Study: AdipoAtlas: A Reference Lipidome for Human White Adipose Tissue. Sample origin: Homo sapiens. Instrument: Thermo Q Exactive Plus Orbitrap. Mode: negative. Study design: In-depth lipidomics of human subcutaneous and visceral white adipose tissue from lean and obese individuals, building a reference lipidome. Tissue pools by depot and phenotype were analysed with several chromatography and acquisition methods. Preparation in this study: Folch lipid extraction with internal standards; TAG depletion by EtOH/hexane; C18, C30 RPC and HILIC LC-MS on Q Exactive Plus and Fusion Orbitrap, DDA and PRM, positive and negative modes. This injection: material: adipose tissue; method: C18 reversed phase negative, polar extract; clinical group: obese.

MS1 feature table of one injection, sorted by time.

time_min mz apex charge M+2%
7.03 660.311 5.1e4 1 -
7.04 301.217 8.3e5 - -
7.04 396.891 6.4e4 - -
7.05 369.205 5.5e4 - -
7.06 524.336 8.0e5 1 -
7.06 592.323 1.1e5 1 -
7.06 387.156 7.0e4 1 -
7.06 452.862 4.7e4 - -
7.07 592.362 5.9e4 1 -
7.11 288.936 8.5e4 - -
7.13 556.232 4.9e4 - -
7.14 702.216 5.2e4 - -
7.16 640.245 1.6e5 1 6
7.16 494.242 9.8e4 1 -
7.16 552.252 4.3e4 - -
7.16 630.217 4.2e4 - -
7.17 505.274 2.0e5 1 -
7.17 438.289 1.8e5 - -
7.17 566.241 1.0e5 1 -
7.17 634.229 8.9e4 1 -
7.17 134.865 8.5e5 - -
7.17 572.258 3.4e5 - -
7.21 504.271 8.3e5 - -
7.21 573.261 1.0e5 - -
7.21 708.233 7.3e4 1 -
7.21 562.229 6.2e4 - -
7.21 770.204 4.1e4 - -
7.22 134.865 8.5e5 - -
7.24 406.145 1.4e5 - -
7.24 411.197 6.1e4 1 34
7.24 439.192 5.1e4 - -
7.25 277.217 2.9e5 - -
7.25 407.175 5.1e4 1 -
7.25 543.150 4.6e4 1 -
7.26 527.355 6.5e4 1 -
7.26 611.137 5.0e4 1 -
7.27 475.162 5.0e4 - -
7.28 653.406 3.2e5 - -
7.29 278.220 5.4e4 - -
7.30 389.246 8.7e4 1 36
7.31 526.351 2.4e5 - -
7.31 654.409 1.5e5 - -
7.31 376.234 5.9e4 - -
7.31 390.268 5.4e4 - -
7.32 469.239 6.3e4 1 -
7.33 115.921 9.6e5 - -
7.34 550.351 2.2e5 1 -
7.34 488.163 5.2e4 - -
7.35 375.230 2.5e5 - -
7.36 134.865 8.2e5 - -
7.36 297.243 7.5e4 - -
7.37 438.299 1.0e5 - -
7.39 702.430 1.1e5 1 -
7.39 489.277 6.8e4 1 -
7.42 655.421 1.1e6 1 10
7.42 134.865 8.4e5 - -
7.42 701.427 2.6e5 - -
7.42 691.398 2.6e5 1 29
7.42 554.346 1.7e5 - -
7.42 666.261 9.6e4 - -
7.44 530.286 4.3e5 1 -
7.44 598.274 2.1e5 - -
7.44 718.417 6.8e4 1 -
7.44 592.257 6.2e4 1 -
7.44 660.244 6.2e4 - -
7.44 555.350 5.6e4 - -
7.44 388.307 5.4e4 1 -
7.44 520.257 5.4e4 - -
7.44 734.249 4.2e4 - -
7.44 588.245 4.0e4 - -
7.47 339.233 1.8e5 1 -
7.47 365.236 4.3e4 - -
7.49 599.277 5.9e4 - -
7.50 402.249 8.9e4 - -
7.50 377.246 4.3e4 - -
7.51 552.367 2.0e5 1 -
7.51 466.294 7.2e4 - -
7.51 583.256 6.8e4 1 -
7.51 469.233 5.5e4 - -
7.53 134.865 8.8e5 - -
7.53 294.953 1.7e5 1 -
7.54 401.246 4.4e5 - -
7.56 256.955 8.0e4 - -
7.56 215.868 7.3e4 - -
7.56 217.865 4.7e4 - -
7.56 344.280 6.4e4 1 -
7.56 234.761 5.1e4 - -
7.57 372.901 1.2e5 - -
7.58 310.931 6.0e5 - -
7.58 508.304 2.9e5 1 -
7.58 368.889 1.4e5 - -
7.58 520.910 1.1e5 - -
7.58 464.314 5.6e4 1 -
7.58 167.837 5.4e4 - -
7.58 644.851 5.1e4 - -
7.58 333.938 4.9e4 - -
7.58 370.886 4.7e4 - -
7.58 400.909 4.4e4 - -
7.58 576.292 4.4e4 1 -
7.58 125.873 4.2e4 - -
